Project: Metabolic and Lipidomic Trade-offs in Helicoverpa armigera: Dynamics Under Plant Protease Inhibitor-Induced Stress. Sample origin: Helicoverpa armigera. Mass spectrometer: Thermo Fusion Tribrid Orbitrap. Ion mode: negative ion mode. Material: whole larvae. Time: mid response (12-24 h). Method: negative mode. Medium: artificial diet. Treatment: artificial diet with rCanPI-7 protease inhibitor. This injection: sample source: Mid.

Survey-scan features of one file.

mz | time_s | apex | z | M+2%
858.5888 | 701 | 1.7e4 | - | -
792.5353 | 701 | 1.6e4 | - | -
650.5384 | 701 | 1.6e4 | - | -
743.6040 | 701 | 1.5e4 | - | -
868.4898 | 701 | 1.3e4 | - | -
904.5313 | 701 | 1.3e4 | - | -
265.1487 | 701 | 9.3e3 | - | -
571.4995 | 703 | 3.7e4 | 1 | -
586.4992 | 703 | 3.6e4 | 1 | 34
882.5940 | 703 | 2.4e4 | 1 | -
952.5527 | 703 | 1.7e4 | 1 | -
367.3593 | 703 | 1.5e4 | - | -
742.6293 | 703 | 1.4e4 | - | -
329.2342 | 703 | 1.0e4 | - | -
1014.4934 | 703 | 1.0e4 | - | -
598.4987 | 705 | 5.2e4 | - | -
714.5467 | 705 | 4.4e4 | - | -
798.5312 | 705 | 3.5e4 | 1 | -
861.5958 | 705 | 2.8e4 | 1 | -
1182.7107 | 705 | 2.3e4 | - | -
827.5931 | 705 | 2.3e4 | - | -
891.5980 | 705 | 1.8e4 | - | -
628.5093 | 705 | 1.5e4 | - | -
910.5832 | 705 | 1.2e4 | - | -
665.5500 | 705 | 1.1e4 | - | -
846.5489 | 707 | 3.2e4 | - | -
812.5806 | 707 | 2.6e4 | 1 | -
862.5377 | 707 | 2.5e4 | 1 | 63
1008.5413 | 707 | 2.3e4 | 1 | -
738.5156 | 707 | 2.3e4 | 1 | -
670.5654 | 707 | 1.6e4 | 1 | -
794.5739 | 707 | 1.3e4 | 1 | -
713.5631 | 709 | 7.6e4 | 1 | -
805.5358 | 709 | 5.3e4 | 1 | -
775.5504 | 709 | 3.7e4 | - | -
201.1446 | 709 | 3.2e4 | - | -
786.6113 | 709 | 2.8e4 | - | -
1159.7234 | 709 | 2.0e4 | 1 | -
805.5226 | 709 | 1.7e4 | - | -
201.1476 | 709 | 1.5e4 | - | -
1099.2753 | 709 | 1.1e4 | 1 | -
719.5740 | 709 | 1.1e4 | - | -
934.5355 | 709 | 1.0e4 | - | -
580.5333 | 710 | 5.5e4 | - | -
732.5760 | 710 | 3.7e4 | - | -
798.6155 | 710 | 3.1e4 | 1 | -
694.5273 | 710 | 3.1e4 | 1 | -
873.5969 | 710 | 2.4e4 | 1 | -
605.5166 | 710 | 1.6e4 | - | -
775.5602 | 712 | 8.4e4 | 1 | -
775.5689 | 712 | 6.0e4 | 1 | -
775.6423 | 712 | 5.2e4 | 1 | -
885.5977 | 712 | 4.9e4 | 1 | 19
776.5585 | 712 | 3.7e4 | - | -
824.5491 | 712 | 2.7e4 | 1 | -
833.5547 | 712 | 2.1e4 | 1 | -
804.6504 | 712 | 1.9e4 | - | -
701.5161 | 712 | 1.5e4 | - | -
592.5332 | 712 | 1.4e4 | - | -
804.4987 | 712 | 1.3e4 | - | -
600.4958 | 712 | 1.3e4 | - | -
859.5606 | 712 | 1.1e4 | - | -
958.1692 | 712 | 9.3e3 | - | -
439.4172 | 714 | 1.2e4 | - | -
884.6088 | 714 | 1.2e4 | - | -
726.5882 | 716 | 5.5e4 | 1 | -
828.6296 | 716 | 4.2e4 | 1 | -
776.6427 | 716 | 3.4e4 | - | -
776.6347 | 716 | 2.2e4 | - | -
775.6678 | 716 | 2.1e4 | - | -
831.6671 | 716 | 1.5e4 | - | -
204.3592 | 716 | 1.3e4 | - | -
608.5588 | 716 | 9.4e3 | 1 | -
745.6115 | 716 | 9.3e3 | - | -
702.5474 | 718 | 8.7e4 | 1 | -
862.5201 | 718 | 6.0e4 | 1 | -
830.5241 | 718 | 3.1e4 | 1 | -
727.5877 | 718 | 2.8e4 | - | -
200.5991 | 718 | 1.5e4 | - | -
830.6960 | 718 | 1.4e4 | - | -
838.5978 | 718 | 9.6e3 | 1 | -
896.6114 | 718 | 9.2e3 | - | -
727.5119 | 719 | 2.6e4 | - | -
207.7750 | 719 | 1.8e4 | - | -
207.8981 | 719 | 1.7e4 | - | -
830.7100 | 719 | 1.2e4 | - | -
830.4991 | 719 | 1.2e4 | - | -
207.9012 | 719 | 8.9e3 | - | -
773.4219 | 721 | 5.8e4 | 1 | 20
726.5199 | 721 | 5.8e4 | 1 | 59
924.5978 | 721 | 5.6e4 | - | -
207.6488 | 721 | 4.3e4 | - | -
847.5836 | 721 | 3.1e4 | 1 | -
561.4907 | 723 | 8.8e4 | 1 | -
831.5479 | 723 | 7.9e4 | 1 | -
301.1669 | 723 | 5.1e4 | - | -
703.5794 | 723 | 2.1e4 | 1 | -
777.5647 | 723 | 1.6e4 | - | -
719.5476 | 723 | 1.4e4 | - | -
823.5349 | 723 | 1.4e4 | - | -
